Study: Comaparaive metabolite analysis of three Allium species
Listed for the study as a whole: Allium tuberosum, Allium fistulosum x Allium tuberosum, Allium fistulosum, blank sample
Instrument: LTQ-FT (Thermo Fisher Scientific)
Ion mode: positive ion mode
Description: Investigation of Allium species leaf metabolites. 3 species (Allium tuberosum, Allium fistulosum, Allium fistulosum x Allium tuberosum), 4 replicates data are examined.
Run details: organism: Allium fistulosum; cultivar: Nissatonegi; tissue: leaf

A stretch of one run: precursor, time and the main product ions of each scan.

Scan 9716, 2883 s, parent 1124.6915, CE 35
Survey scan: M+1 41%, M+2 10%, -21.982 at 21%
995.5337 | 6; 1065.6238 | 33; 1066.6572 | 100; 1067.7708 | 5; 1105.5880 | 7; 1106.6444 | 25

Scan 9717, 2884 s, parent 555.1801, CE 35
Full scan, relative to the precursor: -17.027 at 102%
280.2119 | 26; 407.3066 | 35; 426.4292 | 29; 458.2238 | 28; 468.9784 | 36; 509.2691 | 24; 520.2984 | 27; 534.1894 | 24;
534.8196 | 42; 536.7762 | 36; 538.2913 | 63; 542.6484 | 31; 545.7528 | 26; 548.5215 | 100

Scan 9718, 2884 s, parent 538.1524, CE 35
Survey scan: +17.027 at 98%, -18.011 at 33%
269.2739 | 14; 281.2261 | 17; 402.0765 | 17; 407.1741 | 14; 477.6699 | 16; 481.4273 | 25; 501.5655 | 17; 502.3030 | 20;
507.3147 | 22; 519.2383 | 38; 520.6849 | 100; 521.4231 | 62; 522.2520 | 19; 528.6794 | 17

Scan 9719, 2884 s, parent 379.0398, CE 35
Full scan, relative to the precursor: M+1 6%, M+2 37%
309.9810 | 31; 310.9494 | 100

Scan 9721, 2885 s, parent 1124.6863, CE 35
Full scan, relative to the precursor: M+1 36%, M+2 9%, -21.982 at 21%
994.6095 | 6; 995.6111 | 7; 1065.6104 | 65; 1066.6350 | 100; 1067.7330 | 7; 1096.6573 | 4; 1105.6422 | 16; 1106.6260 | 25

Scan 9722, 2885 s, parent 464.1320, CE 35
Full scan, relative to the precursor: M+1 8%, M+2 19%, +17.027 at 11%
191.1845 | 6; 193.0077 | 46; 193.9565 | 46; 195.0262 | 100; 195.9939 | 7; 207.0570 | 13; 208.0821 | 29; 209.1432 | 90;
210.0581 | 6; 211.0915 | 23; 225.8484 | 7; 226.9314 | 8; 445.4098 | 12; 446.5468 | 14

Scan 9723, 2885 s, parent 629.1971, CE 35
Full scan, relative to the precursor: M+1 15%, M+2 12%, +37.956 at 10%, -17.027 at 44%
224.1093 | 25; 345.7952 | 25; 355.0512 | 54; 355.9818 | 41; 370.2595 | 26; 371.1540 | 54; 372.0522 | 81; 445.0317 | 34;
445.9069 | 34; 591.7480 | 28; 593.7304 | 52; 597.1960 | 24; 610.4553 | 100; 611.3990 | 71

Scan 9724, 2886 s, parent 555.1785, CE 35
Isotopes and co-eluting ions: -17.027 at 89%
298.3347 | 34; 407.2784 | 35; 457.7105 | 49; 495.4142 | 41; 511.5952 | 52; 520.8414 | 35; 528.5861 | 40; 534.4259 | 54;
536.3422 | 62; 537.2866 | 51; 538.2655 | 100; 542.4553 | 34; 543.1995 | 29; 548.4172 | 73

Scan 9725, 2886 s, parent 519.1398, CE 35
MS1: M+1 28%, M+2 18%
267.0779 | 4; 281.0967 | 100; 298.8358 | 6; 415.0720 | 5; 502.2338 | 7; 502.9156 | 50

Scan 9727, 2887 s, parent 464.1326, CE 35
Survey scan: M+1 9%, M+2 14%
193.0479 | 38; 194.0467 | 40; 195.0392 | 100; 196.0816 | 11; 207.0060 | 14; 207.9752 | 29; 209.0713 | 89; 210.0238 | 12;
210.9415 | 22; 212.0568 | 8; 227.2132 | 14; 417.2833 | 6; 445.4254 | 18; 446.4214 | 9

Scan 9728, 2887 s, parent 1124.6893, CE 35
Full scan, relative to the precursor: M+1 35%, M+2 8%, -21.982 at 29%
995.5396 | 7; 1065.7874 | 39; 1066.6394 | 100; 1067.7313 | 6; 1105.5710 | 6; 1106.6407 | 30

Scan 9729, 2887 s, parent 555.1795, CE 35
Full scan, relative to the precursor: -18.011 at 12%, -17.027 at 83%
407.3295 | 28; 469.1541 | 26; 473.1755 | 22; 490.4567 | 24; 510.4983 | 27; 533.9027 | 28; 534.7605 | 21; 536.2919 | 61;
537.5206 | 40; 538.4034 | 58; 539.6734 | 46; 542.5532 | 60; 545.8106 | 20; 548.6541 | 100

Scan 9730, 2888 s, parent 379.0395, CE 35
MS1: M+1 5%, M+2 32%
309.9792 | 34; 310.9506 | 100

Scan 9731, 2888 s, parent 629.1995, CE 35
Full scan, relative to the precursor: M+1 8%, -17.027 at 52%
223.0838 | 24; 267.0939 | 15; 356.0103 | 17; 370.8920 | 14; 371.9111 | 38; 415.2590 | 15; 445.1698 | 12; 446.0013 | 11;
571.2599 | 18; 592.2794 | 20; 593.6553 | 26; 597.4260 | 11; 610.3907 | 59; 611.2873 | 100

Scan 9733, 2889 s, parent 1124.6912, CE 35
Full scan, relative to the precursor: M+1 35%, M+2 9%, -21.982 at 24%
995.5756 | 7; 1038.6582 | 4; 1065.6250 | 52; 1066.6123 | 100; 1067.5898 | 5; 1105.6465 | 10; 1106.6669 | 25

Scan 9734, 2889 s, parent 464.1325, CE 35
192.9379 | 30; 193.9876 | 29; 195.0814 | 100; 196.0236 | 6; 207.1686 | 10; 208.0713 | 33; 209.0372 | 70; 210.0026 | 8;
211.1131 | 18; 227.1287 | 7; 279.2888 | 4; 400.3928 | 5; 445.3181 | 11; 446.2846 | 13

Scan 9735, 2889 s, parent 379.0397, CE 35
310.1233 | 40; 311.0323 | 100

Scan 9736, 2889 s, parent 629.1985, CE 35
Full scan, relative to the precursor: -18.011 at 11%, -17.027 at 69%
222.9804 | 19; 268.1752 | 16; 355.0536 | 40; 356.0725 | 41; 371.2474 | 46; 372.0153 | 66; 445.7741 | 47; 539.1914 | 19;
578.6183 | 16; 591.9454 | 30; 593.4767 | 78; 596.8365 | 37; 610.3616 | 100; 611.4178 | 73

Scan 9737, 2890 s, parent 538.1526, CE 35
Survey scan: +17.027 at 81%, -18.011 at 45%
269.0322 | 29; 281.9633 | 24; 282.9898 | 34; 328.0899 | 18; 455.6977 | 18; 481.3424 | 20; 491.7247 | 35; 500.5724 | 16;
507.2167 | 23; 519.4263 | 92; 520.3022 | 74; 521.1415 | 100; 522.8925 | 18; 529.4010 | 44

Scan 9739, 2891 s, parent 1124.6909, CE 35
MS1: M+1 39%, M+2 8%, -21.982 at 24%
994.6667 | 5; 995.6635 | 7; 1065.6254 | 51; 1066.6489 | 100; 1067.7557 | 6; 1096.6210 | 4; 1105.6445 | 11; 1106.6794 | 27

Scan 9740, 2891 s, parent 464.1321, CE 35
193.0127 | 17; 194.0780 | 36; 195.0619 | 100; 196.0872 | 5; 207.0462 | 10; 208.1033 | 28; 209.1158 | 67; 210.1028 | 13;
211.0989 | 16; 225.8370 | 6; 227.0286 | 11; 307.1888 | 5; 445.4831 | 25; 446.2892 | 16

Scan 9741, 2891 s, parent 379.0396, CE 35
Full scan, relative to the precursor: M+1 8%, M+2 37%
310.0087 | 34; 311.0057 | 100

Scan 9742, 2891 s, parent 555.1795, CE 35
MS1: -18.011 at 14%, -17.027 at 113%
298.2747 | 36; 407.1039 | 39; 426.6565 | 95; 457.9274 | 74; 461.8796 | 63; 520.6672 | 41; 526.6310 | 52; 534.7357 | 48;
536.3898 | 91; 537.5388 | 99; 538.2970 | 91; 542.6874 | 91; 548.2028 | 50; 548.8188 | 100

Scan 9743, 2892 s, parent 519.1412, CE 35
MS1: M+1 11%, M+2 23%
281.0771 | 100; 298.7995 | 7; 414.9990 | 5; 502.9136 | 51

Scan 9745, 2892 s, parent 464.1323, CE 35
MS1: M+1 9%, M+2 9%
191.8847 | 5; 192.9987 | 31; 194.0697 | 30; 195.1315 | 100; 197.2331 | 4; 207.1350 | 15; 208.1028 | 26; 209.0451 | 84;
210.1169 | 6; 211.0266 | 14; 227.0531 | 12; 435.4220 | 8; 445.2597 | 18; 446.3606 | 5

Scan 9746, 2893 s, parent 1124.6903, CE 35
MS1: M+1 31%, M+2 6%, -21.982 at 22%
994.5686 | 4; 995.6565 | 6; 1065.6350 | 53; 1066.6625 | 100; 1067.7101 | 6; 1105.6509 | 11; 1106.6647 | 28

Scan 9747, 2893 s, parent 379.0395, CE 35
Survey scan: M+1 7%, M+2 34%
309.9864 | 33; 310.9922 | 100

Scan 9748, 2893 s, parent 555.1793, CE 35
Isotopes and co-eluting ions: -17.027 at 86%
426.7294 | 26; 457.8349 | 31; 467.2634 | 23; 474.4442 | 25; 505.4973 | 21; 520.7069 | 26; 526.5067 | 22; 534.3071 | 42;
536.3727 | 60; 537.6414 | 59; 538.4243 | 52; 539.5219 | 25; 542.9828 | 45; 548.6827 | 100

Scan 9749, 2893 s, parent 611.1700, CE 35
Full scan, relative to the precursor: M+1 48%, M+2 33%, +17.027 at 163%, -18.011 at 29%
195.1300 | 16; 366.1970 | 11; 368.1701 | 8; 369.2035 | 11; 397.2709 | 47; 398.2767 | 99; 399.3539 | 16; 436.3693 | 8;
437.2650 | 15; 448.1912 | 45; 449.2233 | 100; 450.2939 | 14; 578.3297 | 27; 579.2562 | 7

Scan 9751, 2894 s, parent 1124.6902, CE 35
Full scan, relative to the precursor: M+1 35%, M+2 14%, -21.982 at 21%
994.5822 | 6; 995.6180 | 7; 1065.6167 | 60; 1066.6317 | 100; 1067.7120 | 7; 1105.6421 | 12; 1106.6554 | 25
